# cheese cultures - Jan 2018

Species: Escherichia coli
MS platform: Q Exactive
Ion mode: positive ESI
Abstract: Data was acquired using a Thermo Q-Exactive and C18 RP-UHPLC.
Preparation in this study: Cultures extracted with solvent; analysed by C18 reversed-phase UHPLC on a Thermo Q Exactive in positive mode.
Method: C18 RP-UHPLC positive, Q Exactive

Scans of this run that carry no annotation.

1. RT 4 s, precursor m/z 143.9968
56.9652 3
70.0128 3
79.0180 16
84.9598 100
88.0232 8
97.0076 11
102.0130 4
102.9702 19
120.0236 39
120.9808 6
121.9662 3
122.0192 54

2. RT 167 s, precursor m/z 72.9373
53.0391 3
55.0548 100
55.9349 6
56.0500 4
56.0581 6
57.0578 31
72.9374 56

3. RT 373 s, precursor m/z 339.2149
70.0654 2
202.9166 2
288.8121 2
339.2140 100

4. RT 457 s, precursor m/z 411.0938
130.0497 3
136.0972 2
152.0576 2
188.9698 2
201.8808 2
266.7856 2
291.1630 3
309.1728 2
310.2337 2
371.1604 2
411.0941 100

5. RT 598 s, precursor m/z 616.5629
57.0706 5
71.0857 8
95.0858 9
109.8540 5
221.2453 5
554.0372 6
581.4395 6
616.5638 100

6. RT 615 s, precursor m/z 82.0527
54.0344 100
54.0722 7
72.8826 9
82.0526 42

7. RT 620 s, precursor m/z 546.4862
57.0704 14
61.0415 6
65.0061 6
71.0857 7
81.0697 6
106.9907 8
142.1342 8
193.0124 11
273.8426 7
305.1373 16
546.4844 100

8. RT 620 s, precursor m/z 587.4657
91.9127 7
243.0023 8
546.4873 30
587.4642 100

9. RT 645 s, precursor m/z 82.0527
52.0023 11
54.0343 100

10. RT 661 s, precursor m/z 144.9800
62.9295 15
103.9556 11
121.9662 100
144.9822 13

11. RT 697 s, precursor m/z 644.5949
57.0703 6
57.9773 4
59.9131 3
71.0858 7
83.0855 4
90.9971 4
621.1108 5
644.6000 100

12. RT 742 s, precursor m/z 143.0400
56.9653 6
70.0129 11
78.9972 4
79.0181 63
84.9599 100
88.0233 32
97.0077 19
102.0131 7
102.9703 18
118.9679 4
120.0237 100
120.9809 6
143.0412 3

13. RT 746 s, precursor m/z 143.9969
56.9653 6
70.0129 10
79.0181 56
84.9599 100
88.0233 29
97.0077 10
102.0131 3
102.9703 20
120.0237 36
120.9809 7
121.9662 4
122.0194 56
